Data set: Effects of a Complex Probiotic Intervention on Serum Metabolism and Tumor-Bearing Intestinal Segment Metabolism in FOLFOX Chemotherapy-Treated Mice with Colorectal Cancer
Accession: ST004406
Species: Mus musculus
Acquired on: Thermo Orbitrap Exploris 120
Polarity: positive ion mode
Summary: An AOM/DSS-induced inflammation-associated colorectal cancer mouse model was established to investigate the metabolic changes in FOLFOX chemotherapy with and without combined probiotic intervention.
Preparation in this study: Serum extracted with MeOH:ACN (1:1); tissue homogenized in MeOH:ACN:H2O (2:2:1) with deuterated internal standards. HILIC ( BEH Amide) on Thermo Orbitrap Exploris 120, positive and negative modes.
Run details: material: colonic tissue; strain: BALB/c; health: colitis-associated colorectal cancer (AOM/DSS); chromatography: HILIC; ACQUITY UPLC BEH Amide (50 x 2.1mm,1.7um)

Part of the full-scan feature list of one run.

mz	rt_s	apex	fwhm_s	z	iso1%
132.089	207	1.6e5	4	-	-
377.937	207	1.2e5	8	-	-
462.820	207	1.0e5	4	-	-
118.061	207	1.4e6	8	-	-
187.108	207	1.1e6	3	-	-
144.102	207	9.2e5	3	-	-
132.070	207	8.1e5	4	-	-
227.114	207	3.4e5	14	-	-
160.097	207	3.3e5	14	-	-
132.066	207	2.7e5	8	-	-
372.887	207	1.6e5	6	-	-
133.083	207	1.5e5	3	-	-
375.957	207	1.1e5	7	-	-
177.131	207	1.1e5	3	-	-
477.889	207	1.1e5	4	-	-
122.071	207	1.1e5	8	-	-
180.102	207	1.1e5	13	-	-
116.082	208	1.3e6	5	1	8
129.066	208	1.3e6	5	-	-
132.071	208	8.3e5	5	-	-
365.105	208	6.4e5	3	-	-
331.931	208	5.4e5	5	-	-
347.963	208	2.9e5	5	-	-
371.924	208	2.8e5	5	-	-
265.960	208	2.8e5	6	-	-
307.970	208	2.7e5	6	-	-
387.087	208	2.4e5	3	-	-
76.039	208	2.4e5	9	-	-
437.895	208	2.1e5	5	-	-
288.202	208	1.8e5	3	-	-
413.934	208	1.5e5	5	-	-
132.116	208	1.5e5	4	-	-
453.927	208	1.4e5	6	-	-
351.996	208	1.4e5	7	-	-
261.144	208	1.2e5	3	-	-
350.937	208	1.2e5	7	-	-
250.178	208	1.0e5	13	-	-
75.055	209	2.8e5	12	-	-
246.119	209	2.0e5	4	-	-
173.103	209	1.8e5	13	-	-
120.003	209	1.5e5	7	-	-
159.162	209	1.3e5	13	-	-
98.071	209	1.1e5	14	-	-
157.097	209	1.1e5	5	-	-
121.079	209	1.7e6	5	-	-
99.055	209	1.2e6	5	-	-
253.923	209	3.9e5	14	-	-
190.143	209	3.2e5	5	-	-
131.081	209	2.8e5	5	-	-
78.956	209	2.0e5	14	-	-
147.959	209	1.5e5	12	-	-
104.065	209	1.4e5	6	-	-
156.102	209	1.0e5	3	-	-
244.129	210	1.5e6	3	-	-
189.179	210	3.2e5	15	-	-
295.934	210	3.1e5	19	-	-
74.071	210	1.7e5	14	-	-
125.082	210	1.5e5	10	-	-
194.117	210	1.4e5	7	-	-
120.107	210	1.1e5	11	-	-
142.134	211	9.6e5	14	-	-
166.053	211	5.9e5	5	-	-
84.081	211	4.2e5	14	-	-
127.123	211	4.2e5	16	-	-
189.970	211	3.0e5	11	-	-
184.920	211	2.6e5	13	-	-
190.992	211	2.1e5	3	-	-
125.107	211	1.9e5	15	-	-
335.869	211	1.4e5	12	-	-
213.931	211	1.2e5	9	-	-
76.076	211	1.2e5	14	-	-
338.901	211	1.1e5	12	-	-
102.066	211	3.5e5	11	-	-
206.048	211	3.0e5	3	-	-
275.135	211	2.8e5	3	-	-
212.974	211	2.6e5	4	-	-
229.962	211	2.2e5	12	-	-
119.118	211	2.2e5	14	-	-
288.166	211	1.8e5	3	-	-
186.912	211	1.7e5	14	-	-
270.156	211	1.4e5	6	-	-
120.065	212	1.3e6	14	1	5
230.113	212	9.5e5	3	1	12
174.087	212	7.7e5	14	-	-
120.011	212	5.5e5	3	-	-
160.108	212	3.4e5	4	-	-
88.021	212	3.4e5	3	-	-
246.108	212	3.3e5	5	-	-
74.060	212	3.2e5	13	-	-
204.032	212	2.1e5	3	-	-
180.978	212	1.7e5	13	-	-
257.124	212	1.5e5	12	-	-
141.139	212	1.3e5	14	-	-
113.082	212	1.2e5	12	-	-
84.064	212	1.2e5	13	-	-
217.129	213	1.7e6	3	-	-
279.050	213	9.5e5	3	-	-
159.168	213	9.4e5	15	-	-
278.076	213	6.2e5	7	1	10
224.068	213	5.8e5	3	-	-
318.986	213	4.4e5	5	-	-
204.003	213	3.8e5	3	-	-
345.079	213	3.6e5	3	-	-
102.055	213	2.0e5	13	-	-
150.112	213	1.8e5	12	-	-
231.108	213	1.7e5	4	-	-
400.989	213	1.6e5	5	-	-
175.108	213	1.5e5	8	-	-
165.102	213	1.4e5	14	-	-
99.091	213	1.3e5	13	-	-
402.969	213	1.2e5	5	-	-
521.283	213	1.2e5	3	-	-
115.123	213	1.2e5	12	-	-
131.129	213	1.2e5	13	-	-
127.098	213	1.0e5	12	-	-
253.014	213	8.2e5	7	-	-
213.022	213	5.9e5	7	-	-
273.043	213	4.1e5	6	-	-
295.025	213	3.6e5	6	-	-
379.007	213	3.6e5	5	-	-
140.118	213	2.8e5	14	-	-
297.999	213	2.3e5	7	-	-
145.108	213	2.2e5	11	-	-
149.080	213	1.8e5	8	-	-
381.982	213	1.3e5	6	-	-
177.138	213	1.2e5	13	-	-
151.625	213	1.1e5	10	-	-
215.139	214	2.8e5	5	-	-
359.203	214	2.6e5	3	-	-
172.097	214	2.0e5	3	-	-
71.060	214	1.9e5	7	-	-
88.076	214	1.8e5	14	-	-
80.049	214	1.8e5	3	-	-
105.068	214	1.6e5	3	-	-
109.102	214	1.5e5	3	-	-
93.082	215	1.6e6	3	-	-
92.098	215	1.4e6	3	-	-
267.133	215	1.0e6	3	-	-
276.155	215	3.2e5	3	-	-
203.113	215	3.1e5	5	-	-
179.118	215	2.6e5	14	-	-
216.134	215	1.7e5	13	-	-
165.066	215	1.7e5	14	-	-
174.160	215	1.2e5	13	-	-
332.095	215	1.2e5	8	-	-
209.128	215	1.1e5	3	-	-
244.075	215	1.2e6	3	-	-
84.044	215	1.2e6	9	-	-
261.101	215	9.2e5	3	-	-
283.083	215	6.2e5	3	-	-
262.128	215	4.7e5	3	-	-
152.070	215	3.3e5	15	-	-
101.071	215	2.9e5	9	-	-
247.128	215	2.8e5	3	-	-
261.119	215	2.6e5	3	-	-
148.074	215	2.4e5	8	-	-
145.097	215	2.3e5	4	-	-
124.024	215	2.2e5	14	-	-
114.077	215	1.9e5	12	-	-
276.017	215	1.7e5	8	-	-
137.045	215	1.4e5	14	-	-
156.113	215	1.1e5	14	-	-
243.011	216	1.3e6	3	-	-
199.048	216	1.2e6	3	-	-
178.107	216	1.1e6	10	1	8
221.029	216	8.1e5	3	-	-
288.228	216	7.4e5	4	1	12
255.097	216	5.0e5	7	-	-
231.170	216	4.3e5	3	-	-
304.198	216	4.0e5	5	-	-
406.132	216	3.8e5	10	-	-
174.112	216	2.8e5	3	-	-
325.014	216	2.6e5	3	-	-
177.987	216	2.3e5	3	-	-
111.091	216	1.9e5	14	-	-
182.081	216	1.9e5	3	-	-
125.071	216	1.6e5	14	-	-
745.420	216	1.5e5	3	-	-
164.930	217	3.1e5	12	-	-
212.064	217	1.9e5	3	-	-
166.086	217	1.8e5	14	-	-
359.091	217	1.5e5	6	-	-
171.113	217	1.4e5	3	-	-
330.188	217	1.2e5	5	-	-
257.160	217	1.1e5	12	-	-
277.150	218	1.9e6	5	1	11
301.151	218	5.6e5	3	-	-
147.114	218	4.4e5	4	-	-
259.140	218	4.1e5	4	-	-
202.166	218	3.1e5	6	-	-
234.046	218	2.5e5	3	-	-
190.107	218	2.1e5	4	-	-
190.082	218	2.0e5	5	-	-
207.014	218	2.0e5	8	-	-
196.097	218	1.9e5	3	-	-
260.197	218	1.3e5	5	-	-
337.981	218	1.2e5	5	-	-
355.154	218	1.2e5	12	-	-
238.999	218	1.1e5	4	-	-
160.901	218	1.1e5	10	-	-
310.999	218	1.0e5	7	-	-
213.098	218	5.3e5	10	-	-
172.133	218	2.0e5	4	-	-
228.996	218	1.9e5	5	-	-
284.135	218	1.8e5	8	-	-
238.045	218	1.7e5	3	-	-
318.065	218	1.6e5	5	-	-
260.027	218	1.5e5	3	-	-
310.003	218	1.5e5	4	-	-
168.076	218	1.3e5	6	-	-
276.195	218	1.3e5	12	-	-
334.960	218	1.1e5	7	-	-
333.965	218	1.1e5	3	-	-
89.107	219	2.1e6	14	1	5
176.128	219	1.3e6	3	-	-
133.061	219	1.3e6	5	-	-
228.001	219	1.2e6	3	-	-
177.024	219	8.7e5	5	-	-
157.083	219	8.4e5	10	-	-
107.967	219	8.0e5	14	-	-
144.982	219	7.9e5	14	-	-
170.092	219	7.4e5	5	-	-
106.050	219	7.0e5	5	-	-
156.077	219	6.6e5	7	-	-
184.979	219	6.6e5	3	-	-
203.150	219	5.9e5	10	-	-
91.050	219	5.5e5	5	-	-
171.087	219	5.5e5	5	-	-
174.149	219	4.7e5	3	-	-
122.081	219	4.4e5	10	-	-
150.014	219	4.2e5	5	-	-
146.980	219	3.9e5	14	-	-
103.123	219	3.2e5	9	-	-
224.972	219	2.9e5	3	-	-
102.128	219	2.6e5	14	-	-
188.008	219	2.3e5	3	-	-
147.084	219	2.2e5	8	-	-
95.060	219	2.2e5	6	-	-
136.062	219	2.0e5	12	-	-
142.948	219	1.9e5	11	-	-
120.081	219	1.7e5	12	-	-
163.050	219	1.7e5	13	-	-
167.048	219	1.7e5	14	-	-
123.055	219	1.7e5	10	-	-
158.092	219	1.6e5	10	-	-
87.055	219	1.5e5	5	-	-
113.090	219	1.3e5	5	-	-
226.180	219	1.2e5	11	-	-
126.055	219	1.2e5	14	-	-
188.128	219	1.1e5	3	-	-
166.053	219	1.1e5	3	-	-
184.037	220	1.4e6	4	-	-
166.026	220	7.8e5	6	-	-
206.019	220	5.4e5	3	-	-
213.123	220	5.4e5	9	-	-
246.011	220	3.9e5	3	-	-
128.070	220	3.2e5	11	-	-
218.150	220	2.9e5	8	-	-
224.029	220	2.4e5	3	-	-
106.086	220	2.2e5	13	-	-
130.159	220	2.1e5	14	-	-
214.112	220	1.6e5	3	-	-
159.113	220	1.3e5	14	-	-
100.076	220	7.1e5	2	-	-
408.640	221	1.4e6	3	-	-
161.130	221	1.3e6	3	-	-
580.185	221	1.1e6	3	-	-
720.223	221	6.8e5	5	-	-
124.998	222	1.8e6	3	-	-
98.986	222	1.6e6	3	-	-
86.096	222	1.6e6	5	-	-
277.083	222	1.4e6	3	-	-
240.100	222	1.4e6	4	-	-
707.734	222	1.4e6	2	-	-
98.983	222	1.2e6	3	-	-
269.093	222	1.1e6	3	-	-
86.098	222	1.1e6	3	-	-
637.713	222	9.7e5	3	-	-
166.064	222	9.2e5	4	-	-
559.176	222	8.6e5	3	-	-
90.034	222	5.9e5	3	-	-
71.073	222	1.8e6	4	-	-
649.732	222	1.8e6	3	-	-
766.265	222	1.2e6	3	-	-
641.168	222	1.0e6	3	-	-
340.100	222	8.7e5	4	-	-
71.074	222	6.7e5	4	-	-
383.069	222	6.4e5	5	-	-
426.112	222	5.5e5	5	-	-
384.065	223	2.1e6	6	-	-
227.081	223	2.0e6	3	-	-
627.172	223	1.4e6	4	1	47
167.010	223	1.3e6	3	-	-
403.133	223	1.1e6	5	-	-
519.188	223	1.1e6	3	-	-
701.227	223	1.1e6	3	-	-
451.160	223	1.1e6	3	-	-
626.176	223	1.0e6	4	-	-
344.073	223	7.3e5	4	-	-
520.154	223	6.5e5	4	-	-
738.232	223	5.5e5	4	-	-
509.162	224	1.8e6	3	-	-
274.187	224	1.3e6	11	-	-
473.143	224	1.1e6	3	-	-
440.060	224	8.7e5	3	-	-
365.069	224	7.8e5	2	-	-
188.992	224	7.6e5	3	-	-
189.123	224	6.7e5	4	-	-
463.122	224	1.7e6	2	-	-
432.221	224	1.5e6	6	-	-
473.165	224	1.4e6	3	-	-
732.185	224	1.2e6	2	-	-
322.072	224	1.0e6	3	-	-
400.195	224	8.7e5	3	-	-
156.149	224	6.0e5	34	-	-
441.139	224	4.8e5	3	-	-
266.038	224	4.0e5	3	-	-
481.152	225	1.8e6	3	1	20
668.157	225	1.4e6	3	-	-
225.207	225	1.4e6	44	-	-
646.174	225	9.7e5	2	-	-
480.155	225	5.2e5	3	-	-
320.036	225	5.1e5	3	-	-
635.325	225	3.7e5	3	-	-
206.152	225	3.6e5	18	-	-
195.003	226	1.8e6	4	-	-
254.019	226	1.7e6	3	-	-
198.052	226	1.5e6	4	-	-
276.001	226	1.2e6	5	-	-
690.139	226	1.1e6	3	-	-
497.065	226	1.0e6	3	-	-
712.120	226	7.6e5	3	-	-
229.058	226	5.2e5	3	-	-
666.099	226	4.6e5	3	-	-
318.167	226	3.3e5	3	-	-
435.076	226	3.3e5	3	-	-
491.057	226	3.0e5	3	-	-
513.039	226	2.5e5	3	-	-
385.085	226	2.5e5	3	-	-
302.145	226	2.1e5	3	-	-
407.080	226	1.8e5	3	-	-
215.139	226	1.5e5	3	-	-
342.018	226	1.4e5	4	-	-
215.223	226	1.2e5	12	-	-
176.103	226	2.0e6	7	-	-
102.055	226	1.2e6	4	-	-
429.062	226	1.2e6	3	-	-
159.076	226	9.0e5	7	-	-
136.064	226	9.0e5	4	-	-
578.305	226	8.4e5	4	1	25
198.038	226	7.4e5	4	-	-
89.055	226	5.3e5	5	-	-
385.129	226	5.0e5	4	-	-
367.073	226	4.2e5	3	-	-
451.044	226	3.9e5	3	-	-
401.214	226	2.9e5	4	-	-
107.065	226	2.8e5	4	-	-
284.135	226	2.8e5	14	-	-
445.036	226	2.4e5	3	-	-
127.123	226	2.3e5	16	-	-
160.097	226	2.3e5	7	-	-
149.057	226	2.1e5	4	-	-
375.260	226	1.9e5	3	-	-
257.125	226	1.9e5	14	-	-
176.992	226	1.9e5	3	-	-
159.113	226	1.7e5	96	-	-
197.032	226	1.6e5	3	-	-
338.183	226	1.5e5	3	-	-
158.012	226	1.3e5	46	-	-
198.085	227	1.3e6	5	-	-
170.092	227	8.3e5	16	-	-
361.059	227	7.0e5	3	-	-
383.041	227	4.5e5	3	-	-
153.071	227	4.3e5	5	-	-
207.998	227	4.1e5	4	-	-
163.116	227	3.3e5	14	-	-
229.980	227	3.3e5	4	-	-
270.119	227	2.5e5	14	-	-
220.020	227	2.5e5	3	-	-
389.055	227	2.4e5	3	-	-
371.240	227	2.2e5	4	-	-
70.065	227	2.1e5	28	-	-
186.123	227	2.1e5	7	-	-
252.033	227	2.0e5	5	-	-
289.187	227	2.0e5	3	-	-
311.983	227	1.7e5	3	-	-
193.126	227	1.7e5	14	-	-
399.145	227	1.4e5	14	-	-
227.034	227	1.4e5	4	-	-
172.152	227	1.3e5	16	-	-
360.978	227	1.2e5	3	-	-
185.032	227	1.1e5	5	-	-
303.214	227	1.0e5	9	-	-
246.181	228	9.4e5	4	-	-
243.108	228	8.7e5	5	-	-
214.006	228	8.1e5	5	-	-
174.087	228	8.1e5	38	-	-
112.087	228	7.5e5	14	-	-
284.160	228	4.8e5	5	-	-
214.059	228	3.8e5	6	-	-
